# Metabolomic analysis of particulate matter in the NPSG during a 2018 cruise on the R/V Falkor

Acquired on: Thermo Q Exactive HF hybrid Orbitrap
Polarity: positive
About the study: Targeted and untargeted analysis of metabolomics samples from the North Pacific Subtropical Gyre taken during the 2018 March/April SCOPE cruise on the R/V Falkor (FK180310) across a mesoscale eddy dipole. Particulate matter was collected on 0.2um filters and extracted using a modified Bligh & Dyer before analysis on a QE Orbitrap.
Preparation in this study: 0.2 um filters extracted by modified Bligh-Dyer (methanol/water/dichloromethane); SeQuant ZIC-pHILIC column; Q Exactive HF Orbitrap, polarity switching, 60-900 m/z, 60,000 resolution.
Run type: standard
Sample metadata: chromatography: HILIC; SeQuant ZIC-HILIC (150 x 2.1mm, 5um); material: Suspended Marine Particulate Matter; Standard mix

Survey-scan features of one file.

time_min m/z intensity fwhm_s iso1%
17.15 118.065 3.1e5 22 -
17.22 123.081 5.2e5 20 -
17.28 118.035 4.5e5 62 -
17.28 118.065 3.3e5 8 -
17.48 175.119 3.1e6 24 7
17.55 142.002 3.1e5 420 -
17.55 118.065 3.1e5 20 -
17.87 123.081 4.3e5 6 -
17.90 118.065 3.1e5 13 -
17.93 82.538 7.5e5 91 -
18.19 123.081 4.1e5 13 -
18.22 139.018 3.2e6 437 -
18.37 166.046 1.8e6 129 -
18.38 74.097 6.1e5 93 -
18.38 114.092 4.1e5 21 -
18.38 123.081 3.9e5 8 -
18.64 122.007 5.6e5 74 -
18.67 61.040 8.6e5 302 -
18.69 118.065 3.3e5 49 12
18.70 140.004 1.0e6 422 -
18.76 158.015 1.3e6 414 -
18.76 160.013 3.5e5 417 -
18.76 159.016 3.3e5 316 -
18.94 123.081 4.3e5 92 -
19.05 74.097 6.1e5 112 -
19.17 114.092 3.9e5 45 -
19.24 155.982 9.7e5 421 -
19.33 141.051 9.1e6 700 -
19.33 197.009 1.1e6 423 -
19.33 231.983 3.5e5 411 -
19.74 166.046 2.0e6 64 -
19.86 114.092 4.2e5 24 -
19.97 116.002 2.8e5 18 -
20.24 123.081 3.6e5 46 -
20.30 120.973 3.8e5 24 -
20.36 120.973 4.4e5 12 -
20.56 166.046 1.5e6 18 -
20.70 114.092 4.2e5 40 -
21.01 101.026 7.5e5 73 -
21.03 143.049 1.4e6 698 -
21.13 100.025 5.2e6 421 -
21.15 97.992 3.3e6 432 -
21.15 102.022 8.2e5 419 -
21.15 123.081 3.3e5 32 -
21.15 116.002 2.8e5 34 -
21.21 118.035 6.3e5 238 -
21.22 142.052 1.2e6 443 -
21.22 126.041 3.3e5 66 -
21.24 166.046 1.6e6 37 -
21.30 143.030 3.3e5 243 -
21.32 74.097 5.9e5 37 -
21.36 237.987 4.4e5 109 -
21.39 221.023 3.6e5 11 -
21.39 223.987 3.5e5 16 27
21.41 102.034 3.3e5 270 -
21.41 195.974 2.9e5 11 -
21.41 179.997 2.8e5 15 -
21.42 123.007 9.1e5 12 6
21.42 219.989 8.4e5 10 26
21.42 114.092 4.3e5 47 9
21.42 222.953 4.0e5 10 -
21.44 122.006 7.5e6 11 2
21.44 163.033 8.1e5 10 12
21.44 96.958 7.6e5 13 -
21.44 137.984 5.2e5 11 -
21.44 178.963 5.2e5 9 22
21.44 220.920 3.3e5 11 16
21.45 244.935 1.4e6 8 22
21.45 218.955 5.7e5 8 21
21.45 260.912 3.8e5 9 -
21.45 165.012 3.1e5 9 -
21.47 80.980 5.4e5 12 -
21.47 203.956 3.1e5 8 -
21.48 120.972 7.9e6 9 13
21.48 284.927 1.4e6 7 29
21.48 162.929 1.1e6 9 -
21.48 350.899 9.5e5 6 26
21.50 62.982 2.0e7 6 -
21.50 186.944 1.5e7 7 12
21.50 226.936 1.0e7 6 12
21.50 292.908 1.0e7 5 13
21.50 202.922 2.0e6 7 -
21.50 332.901 1.2e6 5 16
21.50 268.893 1.2e6 6 -
21.50 64.016 1.1e6 7 -
21.50 416.871 7.9e5 7 29
21.50 308.886 7.4e5 5 -
21.50 252.916 6.7e5 7 15
21.50 161.999 5.9e5 8 -
21.50 136.950 5.4e5 9 -
21.50 482.842 5.2e5 6 33
21.50 160.965 4.6e5 7 -
21.50 272.970 4.4e5 9 -
21.50 266.929 3.3e5 5 -
21.50 376.878 3.0e5 7 27
21.50 654.779 2.8e5 4 -
21.51 128.954 1.7e8 5 1
21.51 234.918 3.1e7 4 2
21.51 274.910 2.2e7 4 2
21.51 168.946 1.8e7 5 1
